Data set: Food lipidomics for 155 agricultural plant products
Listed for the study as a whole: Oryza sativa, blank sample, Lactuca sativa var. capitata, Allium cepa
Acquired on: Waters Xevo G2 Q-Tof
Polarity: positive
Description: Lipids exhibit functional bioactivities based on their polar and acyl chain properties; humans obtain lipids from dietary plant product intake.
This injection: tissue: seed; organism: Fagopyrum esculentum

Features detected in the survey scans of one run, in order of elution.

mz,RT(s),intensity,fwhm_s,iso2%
167.104,203,6.2e2,6,-
597.411,204,1.7e3,2,-
188.957,204,1.6e3,14,-
255.159,204,1.1e3,23,-
195.133,204,9.6e2,8,-
280.162,204,9.2e2,15,-
225.108,204,7.7e2,15,-
230.143,204,7.1e2,6,-
171.154,204,9.7e2,8,-
195.139,205,6.9e2,23,-
211.135,206,1.7e3,65,-
157.087,206,1.1e3,14,-
211.098,206,6.2e2,13,-
205.088,208,9.6e2,16,-
241.140,208,8.5e2,10,-
213.150,208,7.8e2,8,-
151.094,208,7.8e2,8,-
261.149,208,7.5e2,12,-
255.162,208,7.4e2,12,-
251.185,209,1.3e3,13,-
601.444,209,7.9e2,12,-
267.143,209,7.4e2,9,-
449.346,209,7.0e2,13,-
318.192,209,6.2e2,12,-
223.130,211,9.3e2,8,-
465.373,211,7.6e2,7,-
229.143,213,8.9e2,15,-
244.160,213,7.9e2,13,-
416.370,214,1.5e3,5,-
552.423,214,1.3e3,9,-
121.124,214,1.2e3,32,-
185.118,214,1.1e3,22,-
275.168,214,1.0e3,8,-
464.373,214,9.3e2,11,-
151.099,214,8.1e2,27,-
153.090,214,6.0e2,10,-
141.093,215,8.7e2,23,-
507.381,215,7.9e2,5,-
552.436,215,6.1e2,6,-
269.246,216,1.0e3,16,-
478.373,216,6.8e2,10,-
205.092,217,8.9e2,10,-
137.098,217,6.3e2,20,-
139.078,217,6.0e2,12,-
400.366,217,1.3e3,7,-
413.256,217,1.2e3,9,-
229.145,217,8.8e2,3,-
199.098,217,7.6e2,35,-
103.113,217,7.4e2,6,-
101.059,217,6.9e2,10,-
139.113,217,6.8e2,11,-
422.330,218,1.4e3,7,-
171.150,218,1.2e3,6,-
144.985,218,6.7e2,11,-
197.120,219,8.5e2,9,-
449.334,220,1.2e3,7,-
860.550,220,8.7e2,5,-
227.199,220,7.9e2,17,-
125.097,220,7.4e2,7,-
217.111,220,6.5e2,18,-
275.254,220,6.2e2,8,-
141.089,221,8.4e2,7,-
557.477,221,8.0e2,5,-
608.467,221,7.6e2,6,-
285.169,221,6.2e2,4,-
262.159,221,6.0e2,7,-
139.050,223,8.2e2,14,-
199.136,223,7.0e2,9,-
246.172,223,1.2e3,18,-
115.076,223,6.0e2,7,-
415.356,224,1.5e3,8,-
251.187,224,1.4e3,44,-
288.182,224,1.0e3,4,-
449.349,224,6.1e2,7,-
167.111,224,6.0e2,3,-
413.270,225,1.4e3,6,-
121.124,225,1.1e3,30,-
185.082,225,8.8e2,7,-
201.117,225,8.6e2,9,-
450.342,225,7.1e2,7,-
463.379,225,6.3e2,5,-
163.133,225,6.2e2,20,-
225.150,225,5.9e2,33,-
193.141,225,1.3e3,8,-
733.554,225,8.9e2,3,-
269.251,225,8.2e2,13,-
237.152,225,6.1e2,26,-
754.537,226,1.7e3,5,-
123.082,226,1.2e3,36,-
393.296,226,8.4e2,7,-
215.128,226,6.4e2,14,-
171.148,227,1.1e3,8,-
568.426,227,1.1e3,6,-
241.147,227,6.8e2,17,-
225.111,227,6.8e2,10,-
293.205,227,6.0e2,3,-
371.317,228,1.1e3,16,-
109.101,228,6.8e2,7,-
650.542,229,1.8e3,10,-
802.611,229,1.2e3,10,-
803.600,229,7.5e2,6,-
253.147,229,6.4e2,11,-
420.322,231,1.8e3,47,-
144.981,231,6.5e2,12,-
449.332,231,6.4e2,14,-
274.165,231,6.1e2,33,-
288.177,233,9.5e2,16,-
193.147,233,8.1e2,9,-
185.116,233,8.1e2,17,-
884.535,234,1.4e3,5,-
449.352,234,1.3e3,9,-
560.469,234,1.3e3,9,-
631.492,234,1.1e3,13,-
167.034,234,6.2e2,23,-
227.207,234,6.0e2,7,-
183.101,236,1.5e3,15,-
448.351,236,1.2e3,9,-
171.101,236,8.3e2,17,-
193.123,236,6.6e2,19,-
239.133,236,6.1e2,17,-
288.185,236,6.1e2,19,-
188.959,238,1.9e3,35,-
229.147,238,1.1e3,14,-
225.146,238,8.8e2,8,-
244.159,238,7.6e2,16,-
811.575,239,1.5e3,7,-
790.575,239,1.2e3,7,-
129.102,239,1.2e3,28,-
205.089,240,8.7e2,9,-
223.137,240,7.4e2,38,-
171.148,241,1.1e3,33,-
111.080,241,9.9e2,7,-
229.145,241,9.7e2,20,-
746.572,243,1.2e3,7,-
561.486,243,5.9e2,10,-
139.052,245,7.2e2,15,-
255.162,245,7.2e2,14,-
193.144,246,7.7e2,35,-
271.190,246,7.1e2,11,-
615.512,246,6.5e2,8,-
624.514,248,7.6e2,15,-
544.465,248,6.1e2,12,-
255.124,248,5.9e2,28,-
155.105,249,9.1e2,8,-
225.113,249,6.5e2,12,-
185.115,249,6.4e2,9,-
267.159,251,8.4e2,9,-
239.128,251,7.7e2,25,-
127.077,251,7.7e2,22,-
601.522,251,6.9e2,6,-
792.585,254,1.6e3,14,-
253.180,254,8.6e2,26,-
123.084,254,8.4e2,13,-
255.156,255,9.3e2,17,-
121.126,256,1.3e3,21,-
747.570,256,1.1e3,9,-
892.479,256,8.8e2,7,-
824.542,258,1.0e3,7,-
786.050,258,6.4e2,11,-
171.103,260,1.1e3,35,-
271.157,260,7.1e2,14,-
657.505,262,1.4e3,9,-
197.118,262,7.3e2,42,-
244.157,264,9.0e2,54,-
811.600,264,8.2e2,9,-
781.486,264,7.4e2,11,-
173.080,264,6.9e2,6,-
151.095,264,6.6e2,15,-
635.525,266,8.1e2,7,-
260.153,266,8.0e2,22,-
205.090,266,7.1e2,16,-
215.131,266,6.5e2,31,-
770.571,268,1.7e3,15,-
584.491,268,9.6e2,10,-
371.323,268,9.5e2,14,-
267.152,268,6.9e2,14,-
399.345,270,1.2e3,12,-
193.126,270,9.3e2,12,-
195.105,270,8.1e2,22,-
211.099,270,6.3e2,16,-
195.123,271,8.8e2,19,-
288.183,271,6.3e2,16,-
205.086,273,6.2e2,8,-
445.421,273,6.1e2,12,-
894.481,274,6.5e2,8,-
846.657,276,1.2e3,8,-
786.261,276,1.2e3,11,-
809.080,276,1.1e3,7,-
799.604,276,1.0e3,14,-
171.155,278,6.5e2,12,-
695.587,280,1.5e3,8,-
251.187,280,1.3e3,22,-
213.150,280,9.8e2,9,-
569.481,280,7.7e2,8,-
169.087,281,1.9e3,111,-
427.373,281,1.0e3,13,-
318.184,281,6.7e2,12,-
774.596,283,1.6e3,7,-
564.533,283,1.4e3,12,-
762.607,283,1.2e3,9,-
171.151,283,1.2e3,41,-
197.120,283,8.7e2,12,-
115.077,283,6.7e2,20,-
129.104,284,1.4e3,25,-
201.113,284,1.1e3,14,-
809.601,284,8.1e2,6,-
195.143,284,6.7e2,5,-
207.163,284,6.2e2,15,-
246.171,284,6.0e2,29,-
267.147,285,6.4e2,11,-
399.351,286,1.1e3,11,-
123.082,286,8.1e2,28,-
255.161,286,8.0e2,29,-
646.531,287,1.7e3,8,-
800.607,287,1.4e3,5,-
371.315,287,8.8e2,12,-
260.149,287,8.1e2,14,-
237.152,287,7.6e2,7,-
151.099,287,6.9e2,17,-
121.124,288,1.6e3,17,-
674.559,288,1.4e3,7,-
185.119,288,1.1e3,8,-
225.110,288,1.0e3,6,-
647.543,288,9.6e2,5,-
171.106,288,8.7e2,5,-
758.569,288,8.7e2,7,-
660.542,288,8.5e2,13,-
770.562,288,8.4e2,6,-
734.578,288,6.5e2,5,-
205.089,288,6.3e2,3,-
157.088,288,9.8e2,15,-
587.456,289,8.4e2,6,-
283.151,289,7.7e2,5,-
594.522,289,7.4e2,7,-
187.098,289,6.7e2,25,-
139.050,289,6.6e2,11,-
119.092,289,6.1e2,18,-
209.120,291,1.1e3,13,-
269.138,291,8.7e2,14,-
318.189,291,7.7e2,3,-
171.146,291,7.2e2,13,-
139.045,291,1.1e3,14,-
155.108,291,1.0e3,10,-
193.143,291,1.0e3,41,-
596.593,291,8.9e2,5,-
588.467,291,8.2e2,5,-
271.151,291,7.1e2,6,-
246.169,291,7.1e2,11,-
413.263,291,7.0e2,9,-
195.132,292,1.0e3,20,-
262.168,292,8.5e2,21,-
245.136,293,9.2e2,12,-
444.397,293,7.4e2,5,-
288.181,293,6.2e2,8,-
246.177,293,6.2e2,5,-
255.126,293,5.9e2,5,-
241.145,294,7.9e2,8,-
171.103,294,6.7e2,9,-
785.574,295,1.1e3,6,-
167.106,295,1.1e3,11,-
229.144,295,8.7e2,32,-
141.092,295,8.0e2,28,-
567.558,295,6.1e2,5,-
217.109,295,6.1e2,10,-
371.308,295,7.7e2,11,-
221.122,295,7.4e2,7,-
255.158,296,9.5e2,10,-
622.547,296,9.3e2,9,-
839.650,298,1.3e3,6,-
205.087,298,7.8e2,12,-
590.548,298,7.2e2,9,-
269.177,298,6.8e2,6,-
337.277,300,9.0e2,7,-
251.188,301,1.2e3,11,-
706.575,301,1.0e3,6,-
784.593,303,1.9e3,13,-
205.091,303,6.2e2,16,-
725.416,305,1.5e3,8,-
723.415,305,1.5e3,7,-
782.582,305,7.9e2,16,-
722.572,305,7.3e2,9,-
708.580,305,7.1e2,8,-
227.203,305,6.6e2,8,-
239.126,307,6.7e2,13,-
623.533,308,1.2e3,15,-
798.648,308,1.2e3,3,-
195.137,308,7.5e2,10,-
243.123,309,7.7e2,4,-
251.164,309,5.9e2,4,-
269.245,309,6.2e2,18,-
190.961,310,1.6e3,9,-
167.106,310,1.1e3,12,-
113.060,310,1.0e3,2,-
201.116,310,7.5e2,20,-
139.050,310,7.5e2,6,-
413.268,310,6.9e2,2,-
209.118,310,6.9e2,9,-
157.090,310,6.7e2,2,-
241.139,310,6.4e2,9,-
538.522,310,5.9e2,4,-
420.318,310,1.2e3,2,-
155.107,310,1.1e3,41,-
255.160,310,8.6e2,32,-
123.117,310,8.2e2,3,-
195.122,310,6.6e2,15,-
171.104,310,6.3e2,15,-
589.481,311,1.7e3,3,-
129.104,311,1.4e3,12,-
592.566,311,6.0e2,3,-
784.581,311,1.7e3,3,-
190.958,311,1.4e3,43,-
549.486,311,1.3e3,4,-
211.095,311,1.1e3,7,-
371.311,311,9.6e2,10,-
269.141,311,7.0e2,6,-
788.603,311,6.9e2,4,-
269.133,311,9.4e2,5,-
239.132,311,6.8e2,6,-
830.680,313,9.8e2,6,-
185.120,313,8.0e2,34,-
625.548,314,1.5e3,12,-
726.625,314,1.2e3,5,-
399.348,314,1.1e3,30,-
197.117,314,8.0e2,37,-
701.411,314,6.6e2,8,-
1192.024,316,9.1e2,8,-
599.535,318,8.7e2,13,-
213.113,318,8.2e2,21,-
665.604,320,1.2e3,13,-
119.089,320,7.0e2,10,-
710.593,320,6.9e2,13,-
752.627,322,1.5e3,9,-
692.613,322,6.5e2,13,-
187.128,322,6.0e2,13,-
251.198,322,6.0e2,11,-
260.151,324,9.8e2,25,-
887.581,326,7.6e2,13,-
157.081,326,7.3e2,19,-
211.101,326,6.0e2,10,-
213.150,328,6.6e2,7,-
788.622,330,1.2e3,12,-
229.141,330,1.2e3,13,-
420.325,330,1.0e3,8,-
384.349,330,8.3e2,11,-
139.046,330,6.2e2,4,-
211.132,330,1.3e3,30,-
171.099,330,8.4e2,4,-
193.146,330,7.9e2,18,-
169.121,330,6.3e2,20,-
786.620,331,8.7e2,6,-
201.117,331,8.5e2,8,-
139.050,331,7.1e2,6,-
600.557,331,7.8e2,5,-
197.123,331,7.7e2,5,-
185.117,331,7.1e2,5,-
922.772,331,1.4e3,6,22
181.123,331,1.1e3,1,-
209.117,331,1.1e3,7,-
588.546,331,8.1e2,10,-
718.532,331,6.9e2,17,-
428.384,331,6.6e2,2,-
667.524,332,1.2e3,3,-
123.081,332,1.2e3,2,-
251.126,332,9.6e2,1,-
714.507,332,8.0e2,18,-
246.172,332,7.6e2,12,-
806.658,332,7.3e2,3,-
413.263,332,6.0e2,5,-
592.491,332,1.0e3,5,-
241.145,332,5.9e2,8,-
592.506,333,8.5e2,7,-
253.185,333,6.6e2,6,-
657.635,333,8.4e2,6,-
700.598,333,6.8e2,8,-
269.174,333,6.3e2,11,-
551.486,335,1.8e3,7,-
569.520,335,1.0e3,6,-
199.097,335,6.9e2,6,-
262.167,335,5.9e2,5,-
420.318,336,1.3e3,19,-
928.751,336,9.2e2,8,-
683.596,336,9.2e2,4,-
949.788,336,8.8e2,8,-
1181.070,336,7.7e2,5,-
119.091,336,6.4e2,18,-
627.571,337,1.5e3,15,-
828.672,337,1.0e3,8,-
635.497,337,9.1e2,8,-
686.592,337,7.8e2,10,-
260.149,337,7.3e2,19,-
728.641,338,1.4e3,10,-
669.609,338,9.5e2,9,-
371.316,338,8.1e2,14,-
225.115,338,7.7e2,11,-
710.635,338,6.2e2,9,-
597.541,339,7.7e2,9,-
756.648,339,7.4e2,9,-
1003.756,341,1.5e3,7,-
444.390,341,6.6e2,12,-
709.615,343,1.3e3,11,-
